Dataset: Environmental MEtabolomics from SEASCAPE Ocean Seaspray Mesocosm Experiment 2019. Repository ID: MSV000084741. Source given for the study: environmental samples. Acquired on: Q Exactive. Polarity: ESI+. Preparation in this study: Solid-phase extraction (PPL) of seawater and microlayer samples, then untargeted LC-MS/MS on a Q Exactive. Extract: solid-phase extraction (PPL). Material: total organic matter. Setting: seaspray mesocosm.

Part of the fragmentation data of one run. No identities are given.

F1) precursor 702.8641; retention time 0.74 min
|Mass|RelativeIntensity|
|:-:|:-:|
|226.952|1.000|
|158.964|0.677|
|90.976|0.329|

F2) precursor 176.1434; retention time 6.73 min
|Mass|RelativeIntensity|
|:-:|:-:|
|176.144|0.380|
|120.081|1.000|

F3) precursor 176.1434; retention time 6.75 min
|Mass|RelativeIntensity|
|:-:|:-:|
|176.143|0.394|
|120.081|1.000|

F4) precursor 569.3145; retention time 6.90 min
|Mass|RelativeIntensity|
|:-:|:-:|
|122.072|1.000|

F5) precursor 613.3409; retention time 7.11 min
|Mass|RelativeIntensity|
|:-:|:-:|
|122.071|1.000|

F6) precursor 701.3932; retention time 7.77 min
|Mass|RelativeIntensity|
|:-:|:-:|
|701.424|1.000|
|701.301|0.156|
|701.241|0.050|

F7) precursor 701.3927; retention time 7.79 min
|Mass|RelativeIntensity|
|:-:|:-:|
|122.071|1.000|

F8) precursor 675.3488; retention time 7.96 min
|Mass|RelativeIntensity|
|:-:|:-:|
|601.348|0.792|
|601.270|0.080|
|234.112|0.151|
|216.101|0.052|
|206.117|0.206|
|177.115|0.121|
|176.107|1.000|
|175.112|0.034|
|140.893|0.034|
|123.079|0.051|
|122.071|0.062|

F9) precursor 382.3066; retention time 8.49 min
|Mass|RelativeIntensity|
|:-:|:-:|
|382.309|0.599|
|364.296|1.000|
|319.156|0.030|
|268.238|0.149|
|265.192|0.069|
|264.208|0.036|
|252.196|0.076|
|251.212|0.135|
|213.196|0.241|
|196.170|0.119|
|195.186|0.031|
|170.118|0.031|
|114.091|0.119|
|100.112|0.274|

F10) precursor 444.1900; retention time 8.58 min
|Mass|RelativeIntensity|
|:-:|:-:|
|444.194|0.021|
|427.182|0.025|
|426.178|1.000|
|390.202|0.135|
|388.204|0.120|
|119.086|0.025|

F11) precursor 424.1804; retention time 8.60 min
|Mass|RelativeIntensity|
|:-:|:-:|
|424.180|1.000|
|406.215|0.227|
|389.207|0.023|
|388.204|0.274|
|352.227|0.026|
|264.196|0.016|
|234.149|0.092|
|216.139|0.015|
|159.120|0.020|
|152.074|0.055|
|131.089|0.012|
|127.034|0.012|
|126.058|0.014|
|119.089|0.012|

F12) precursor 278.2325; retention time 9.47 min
|Mass|RelativeIntensity|
|:-:|:-:|
|263.137|0.425|
|263.105|0.470|
|260.129|0.538|
|258.011|0.447|
|250.063|0.350|
|246.111|0.356|
|233.132|1.000|
|232.136|0.444|
|218.118|0.421|
|105.070|0.419|

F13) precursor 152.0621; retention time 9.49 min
|Mass|RelativeIntensity|
|:-:|:-:|
|152.062|1.000|
|137.084|0.009|

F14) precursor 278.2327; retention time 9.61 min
|Mass|RelativeIntensity|
|:-:|:-:|
|263.108|0.489|
|260.166|0.387|
|260.130|0.523|
|242.084|0.568|
|234.011|0.360|
|233.133|1.000|
|232.136|0.897|
|206.016|0.497|
|151.977|0.371|
|132.061|0.325|
|125.876|0.338|
|117.070|0.639|
|105.070|0.352|
|91.054|0.604|

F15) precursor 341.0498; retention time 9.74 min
|Mass|RelativeIntensity|
|:-:|:-:|
|295.170|0.029|
|295.133|0.035|
|281.154|0.027|
|281.120|0.029|
|270.089|0.029|
|151.075|0.022|
|139.034|0.156|
|137.036|0.278|
|111.021|0.048|
|101.059|0.037|
|95.007|0.499|
|93.010|1.000|
|75.044|0.047|
|57.033|0.072|

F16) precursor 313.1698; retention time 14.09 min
|Mass|RelativeIntensity|
|:-:|:-:|
|313.170|1.000|
|189.078|0.011|

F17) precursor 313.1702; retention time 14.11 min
|Mass|RelativeIntensity|
|:-:|:-:|
|313.170|1.000|
|189.079|0.010|

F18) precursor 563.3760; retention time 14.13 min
|Mass|RelativeIntensity|
|:-:|:-:|
|563.396|1.000|
|563.310|0.125|
|563.267|0.057|

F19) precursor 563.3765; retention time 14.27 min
|Mass|RelativeIntensity|
|:-:|:-:|
|563.395|1.000|
|563.308|0.104|
|563.268|0.057|

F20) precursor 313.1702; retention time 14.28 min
|Mass|RelativeIntensity|
|:-:|:-:|
|313.170|1.000|
|189.079|0.022|

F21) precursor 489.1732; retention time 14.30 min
|Mass|RelativeIntensity|
|:-:|:-:|
|489.173|0.937|
|403.100|0.119|
|391.173|1.000|
|373.159|0.130|
|373.090|0.434|
|351.180|0.091|
|323.147|0.164|
|305.100|0.111|
|275.091|0.085|
|225.074|0.359|
|207.065|0.086|
|185.077|0.109|
|184.074|0.530|
|149.024|0.251|

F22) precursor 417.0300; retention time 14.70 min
|Mass|RelativeIntensity|
|:-:|:-:|
|417.029|0.254|
|381.053|0.051|
|325.028|0.177|
|255.157|1.000|
|253.141|0.035|
|213.111|0.021|
|197.116|0.030|
|155.068|0.120|
|139.073|0.069|
|117.091|0.037|
|59.049|0.057|

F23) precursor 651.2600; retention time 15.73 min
|Mass|RelativeIntensity|
|:-:|:-:|
|338.127|0.640|
|337.125|1.000|
|336.121|0.689|

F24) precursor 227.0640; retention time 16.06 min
|Mass|RelativeIntensity|
|:-:|:-:|
|227.064|1.000|
|209.165|0.025|
|124.022|0.011|
|100.112|0.069|

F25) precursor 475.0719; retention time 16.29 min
|Mass|RelativeIntensity|
|:-:|:-:|
|475.071|0.204|
|439.094|0.021|
|383.069|0.136|
|347.160|0.022|
|313.198|1.000|
|311.183|0.037|
|291.133|0.035|
|271.152|0.029|
|255.157|0.116|
|213.110|0.104|
|197.115|0.037|
|155.068|0.065|
|139.075|0.058|
|97.028|0.020|

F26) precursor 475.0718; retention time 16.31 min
|Mass|RelativeIntensity|
|:-:|:-:|
|475.072|0.203|
|439.094|0.027|
|383.069|0.136|
|313.199|1.000|
|311.183|0.039|
|291.134|0.033|
|271.151|0.024|
|255.157|0.118|
|213.110|0.119|
|197.115|0.036|
|155.068|0.054|
|139.075|0.059|

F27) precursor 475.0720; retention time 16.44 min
|Mass|RelativeIntensity|
|:-:|:-:|
|475.072|0.176|
|383.069|0.134|
|313.199|1.000|
|311.184|0.042|
|291.134|0.033|
|271.151|0.032|
|255.157|0.130|
|213.110|0.112|
|197.115|0.034|
|163.016|0.044|
|155.068|0.067|
|139.073|0.063|
|97.026|0.034|
|86.096|0.078|

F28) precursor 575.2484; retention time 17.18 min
|Mass|RelativeIntensity|
|:-:|:-:|
|575.255|0.671|
|489.195|0.213|
|489.148|0.141|
|391.180|0.141|
|391.135|0.334|
|373.163|0.376|
|351.144|0.174|
|323.147|0.605|
|283.083|0.139|
|225.074|1.000|
|217.087|0.174|
|189.054|0.088|
|149.024|0.379|
|104.107|0.135|

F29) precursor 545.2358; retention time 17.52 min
|Mass|RelativeIntensity|
|:-:|:-:|
|545.236|1.000|
|460.166|0.041|
|459.163|0.428|
|373.091|0.036|
|361.163|0.099|
|321.170|0.271|
|253.107|0.113|
|225.073|0.060|
|217.086|0.045|
|185.077|0.085|
|184.074|0.392|
|167.034|0.040|
|149.023|0.070|
|125.000|0.028|

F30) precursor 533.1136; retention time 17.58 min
|Mass|RelativeIntensity|
|:-:|:-:|
|533.114|0.175|
|441.111|0.090|
|405.202|0.021|
|371.241|1.000|
|369.225|0.062|
|349.176|0.036|
|329.193|0.033|
|313.199|0.181|
|271.152|0.097|
|255.157|0.049|
|213.110|0.040|
|155.068|0.097|
|139.076|0.132|

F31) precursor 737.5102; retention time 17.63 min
|Mass|RelativeIntensity|
|:-:|:-:|
|576.400|0.839|
|574.392|0.758|
|149.022|0.948|
|104.107|1.000|

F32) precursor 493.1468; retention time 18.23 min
|Mass|RelativeIntensity|
|:-:|:-:|
|493.147|1.000|
|252.215|0.038|
|219.137|0.037|
|202.945|0.038|
|159.116|0.086|
|149.023|0.057|
|145.102|0.059|
|135.080|0.130|
|133.993|0.037|
|109.064|0.051|
|107.085|0.064|
|99.071|0.051|
|95.085|0.060|
|86.097|0.055|

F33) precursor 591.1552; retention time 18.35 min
|Mass|RelativeIntensity|
|:-:|:-:|
|591.155|0.165|
|499.152|0.081|
|430.285|0.082|
|429.282|1.000|
|427.266|0.064|
|407.217|0.040|
|387.234|0.039|
|371.240|0.233|
|329.193|0.086|
|313.199|0.058|
|213.110|0.107|
|197.115|0.050|
|155.071|0.069|
|139.076|0.104|

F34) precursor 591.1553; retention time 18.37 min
|Mass|RelativeIntensity|
|:-:|:-:|
|591.156|0.160|
|499.153|0.075|
|430.286|0.196|
|429.283|1.000|
|427.267|0.066|
|387.235|0.042|
|372.244|0.038|
|371.241|0.238|
|329.194|0.089|
|313.199|0.055|
|213.110|0.132|
|197.115|0.057|
|155.068|0.092|
|139.073|0.142|

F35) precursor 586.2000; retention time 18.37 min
|Mass|RelativeIntensity|
|:-:|:-:|
|253.107|0.032|
|217.086|0.042|
|207.066|0.020|
|202.912|1.000|
|184.946|0.050|
|150.027|0.023|
|149.023|0.106|
|104.107|0.030|
|74.999|0.112|
|59.049|0.026|

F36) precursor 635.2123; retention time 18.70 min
|Mass|RelativeIntensity|
|:-:|:-:|
|499.166|0.045|
|429.282|1.000|
|429.234|0.052|
|387.241|0.052|
|371.240|0.168|
|329.195|0.063|
|235.096|0.066|
|213.109|0.089|
|184.074|0.072|
|169.027|0.051|
|155.069|0.061|
|149.023|0.228|
|139.073|0.103|
|125.000|0.150|

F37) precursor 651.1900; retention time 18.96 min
|Mass|RelativeIntensity|
|:-:|:-:|
|489.331|0.143|
|488.328|0.074|
|487.324|1.000|
|487.264|0.053|
|485.310|0.062|
|467.257|0.044|
|429.283|0.199|
|387.236|0.076|
|371.240|0.057|
|271.152|0.091|
|255.157|0.058|
|213.110|0.069|
|155.068|0.080|
|139.073|0.173|

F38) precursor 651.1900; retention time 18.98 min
|Mass|RelativeIntensity|
|:-:|:-:|
|489.345|0.164|
|488.328|0.229|
|487.324|1.000|
|487.269|0.087|
|487.238|0.064|
|485.323|0.061|
|429.282|0.208|
|387.236|0.077|
|371.241|0.069|
|271.152|0.120|
|255.156|0.066|
|213.110|0.080|
|155.068|0.133|
|139.073|0.170|

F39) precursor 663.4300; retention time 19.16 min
|Mass|RelativeIntensity|
|:-:|:-:|
|620.432|1.000|
|605.449|0.462|
|495.256|0.649|
|487.339|0.581|
|463.263|0.518|
|453.169|0.248|
|184.074|0.752|

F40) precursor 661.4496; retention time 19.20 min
|Mass|RelativeIntensity|
|:-:|:-:|
|620.427|0.215|
|619.427|0.721|
|488.337|0.124|
|487.323|0.366|
|416.667|0.115|
|298.874|0.105|
|184.073|1.000|
|86.096|0.115|

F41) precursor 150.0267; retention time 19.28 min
|Mass|RelativeIntensity|
|:-:|:-:|
|150.027|1.000|
|122.032|0.122|
|121.029|0.018|
|112.047|0.007|
|94.037|0.008|
|66.042|0.012|
|65.038|0.006|

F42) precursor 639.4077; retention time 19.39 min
|Mass|RelativeIntensity|
|:-:|:-:|
|554.315|0.259|
|553.314|1.000|
|513.278|0.183|
|375.205|0.355|
|287.147|0.287|
|271.151|0.307|
|243.120|0.273|
|232.093|0.186|
|215.088|0.271|
|199.094|0.369|
|188.065|0.163|
|184.072|0.360|
|171.063|0.281|
|155.068|0.239|

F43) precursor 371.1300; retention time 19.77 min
|Mass|RelativeIntensity|
|:-:|:-:|
|371.131|0.039|
|329.085|1.000|
|328.082|0.237|
|235.042|0.020|
|234.040|0.021|

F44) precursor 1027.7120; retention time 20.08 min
|Mass|RelativeIntensity|
|:-:|:-:|
|954.635|0.657|
|827.950|0.669|
|557.910|0.675|
|393.735|0.657|
|372.430|0.569|
|355.677|1.000|
|223.767|0.693|
|194.228|0.649|
|148.019|0.777|
|142.115|0.665|
|134.126|0.712|
|122.851|0.632|

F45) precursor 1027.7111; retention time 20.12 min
|Mass|RelativeIntensity|
|:-:|:-:|
|762.747|0.970|
|536.005|0.898|
|453.886|0.827|
|415.151|0.879|
|402.746|0.788|
|325.232|0.924|
|204.093|0.892|
|154.920|0.821|
|123.875|1.000|
|114.844|0.887|
|104.951|0.810|
|71.938|0.905|
|66.905|0.825|
|61.957|0.812|

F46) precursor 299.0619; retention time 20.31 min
|Mass|RelativeIntensity|
|:-:|:-:|
|281.193|1.000|
|271.149|0.484|
|267.120|0.718|
|257.135|0.454|
|254.127|0.448|
|253.160|0.581|
|239.107|0.448|
|225.130|0.630|

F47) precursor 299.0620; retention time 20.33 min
|Mass|RelativeIntensity|
|:-:|:-:|
|284.155|0.432|
|284.121|1.000|
|281.192|0.326|
|281.158|0.313|
|271.150|0.506|
|267.117|0.324|
|253.197|0.466|
|253.161|0.460|
|241.162|0.310|
|197.133|0.471|
|121.037|0.303|
|95.087|0.313|
|83.865|0.299|
|59.032|0.312|

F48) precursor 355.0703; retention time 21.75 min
|Mass|RelativeIntensity|
|:-:|:-:|
|355.067|0.061|
|305.000|0.049|
|303.020|0.340|
|286.989|0.234|
|285.010|0.526|
|268.979|0.289|
|267.000|0.032|
|114.073|0.078|
|109.068|0.040|
|93.036|0.036|
|91.057|1.000|
|73.048|0.074|

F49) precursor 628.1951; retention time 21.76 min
|Mass|RelativeIntensity|
|:-:|:-:|
|446.348|0.711|
|428.338|0.209|
|418.317|0.411|
|400.308|0.155|
|390.287|0.022|
|236.150|1.000|
|200.129|0.026|
|162.114|0.040|
|144.102|0.133|

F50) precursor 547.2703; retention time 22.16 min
|Mass|RelativeIntensity|
|:-:|:-:|
|532.265|0.534|
|519.292|0.798|
|517.259|0.610|
|516.268|1.000|
|515.261|0.489|
|505.256|0.326|
|504.268|0.948|
|491.259|0.335|
|488.265|0.551|
|487.254|0.673|
|476.283|0.302|
|476.232|0.517|
|475.226|0.353|
|473.211|0.311|

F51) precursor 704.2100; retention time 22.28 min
|Mass|RelativeIntensity|
|:-:|:-:|
|487.997|0.038|
|459.283|0.036|
|389.915|0.037|
|308.974|0.038|
|236.150|0.060|
|201.039|0.039|
|185.077|0.099|
|184.074|1.000|
|158.007|0.038|
|125.000|0.127|
|101.121|0.042|
|94.905|0.037|
|94.046|0.036|
|86.096|0.197|

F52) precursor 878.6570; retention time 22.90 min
|Mass|RelativeIntensity|
|:-:|:-:|
|797.126|0.050|
|717.814|0.043|
|522.525|0.299|
|390.059|0.043|
|284.295|0.361|
|266.284|0.149|
|256.264|0.199|
|222.136|0.051|
|217.843|0.042|
|184.074|1.000|
|143.088|0.045|
|125.000|0.140|
|86.096|0.222|
|56.893|0.045|

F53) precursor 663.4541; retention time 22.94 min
|Mass|RelativeIntensity|
|:-:|:-:|
|551.347|0.055|
|496.269|0.025|
|495.266|1.000|
|495.208|0.089|
|495.176|0.053|
|439.203|0.768|
|439.154|0.054|
|439.128|0.039|
|383.141|0.288|
|327.078|0.059|

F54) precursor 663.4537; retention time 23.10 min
|Mass|RelativeIntensity|
|:-:|:-:|
|551.328|0.061|
|495.266|1.000|
|439.203|0.748|
|383.141|0.270|
|327.077|0.037|

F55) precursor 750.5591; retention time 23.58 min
|Mass|RelativeIntensity|
|:-:|:-:|
|705.537|0.071|
|579.382|0.394|
|453.219|0.826|
|408.130|0.039|
|327.078|1.000|
|283.264|0.172|
|268.105|0.045|
|255.233|0.074|
|185.935|0.039|
|133.146|0.034|
|119.969|0.039|
|85.102|0.102|
|71.086|0.111|

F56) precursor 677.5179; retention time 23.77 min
|Mass|RelativeIntensity|
|:-:|:-:|
|634.982|0.054|
|605.722|0.057|
|590.497|0.696|
|435.282|1.000|
|417.277|0.215|
|373.286|0.090|
|348.252|0.357|
|315.671|0.062|
|174.856|0.065|
|162.865|0.058|
|128.032|0.325|
|93.862|0.056|
|85.099|0.054|
|64.981|0.053|

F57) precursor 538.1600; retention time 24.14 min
|Mass|RelativeIntensity|
|:-:|:-:|
|361.027|0.149|
|346.974|0.308|
|345.976|0.085|
|344.976|0.099|
|301.059|1.000|
|300.062|0.372|
|299.062|0.808|
|241.092|0.065|
|239.095|0.112|
|169.052|0.176|
|168.056|0.103|
|167.055|0.602|
|149.045|0.138|
|91.057|0.282|

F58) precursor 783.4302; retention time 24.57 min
|Mass|RelativeIntensity|
|:-:|:-:|
|781.223|0.028|
|742.033|0.037|
|555.240|1.000|
|555.154|0.120|
|453.292|0.044|
|329.028|0.324|
|288.996|0.090|
|273.180|0.184|
|270.985|0.323|
|198.964|0.036|
|184.072|0.024|
|178.141|0.025|
|82.875|0.025|
|79.087|0.024|

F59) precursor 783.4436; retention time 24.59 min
|Mass|RelativeIntensity|
|:-:|:-:|
|701.885|0.033|
|555.221|1.000|
|555.151|0.089|
|453.289|0.034|
|346.786|0.023|
|329.028|0.315|
|323.044|0.025|
|288.997|0.067|
|273.180|0.214|
|270.986|0.283|
|196.016|0.036|
|149.021|0.024|
|88.051|0.022|
|63.086|0.022|

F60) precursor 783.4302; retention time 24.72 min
|Mass|RelativeIntensity|
|:-:|:-:|
|783.429|0.064|
|556.224|0.210|
|555.221|1.000|
|453.281|0.048|
|330.030|0.021|
|329.028|0.320|
|288.996|0.066|
|274.184|0.035|
|273.180|0.235|
|270.986|0.341|
|230.993|0.022|
|198.965|0.027|
|184.073|0.034|

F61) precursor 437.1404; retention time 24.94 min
|Mass|RelativeIntensity|
|:-:|:-:|
|432.134|0.418|
|409.120|0.185|
|334.169|0.171|
|274.121|0.241|
|273.115|0.170|
|246.091|0.331|
|233.083|0.519|
|232.075|1.000|
|231.068|0.359|
|219.068|0.731|
|218.061|0.347|
|207.031|0.177|
|193.016|0.169|
|191.036|0.216|

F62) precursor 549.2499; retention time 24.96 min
|Mass|RelativeIntensity|
|:-:|:-:|
|493.224|0.066|
|475.213|1.000|
|475.156|0.052|
|457.201|0.101|
|419.185|0.085|
|357.233|0.083|
|339.221|0.219|
|300.990|0.086|
|282.981|0.064|
|246.989|0.232|
|228.978|0.331|
|210.968|0.076|
|190.963|0.135|
|172.952|0.077|
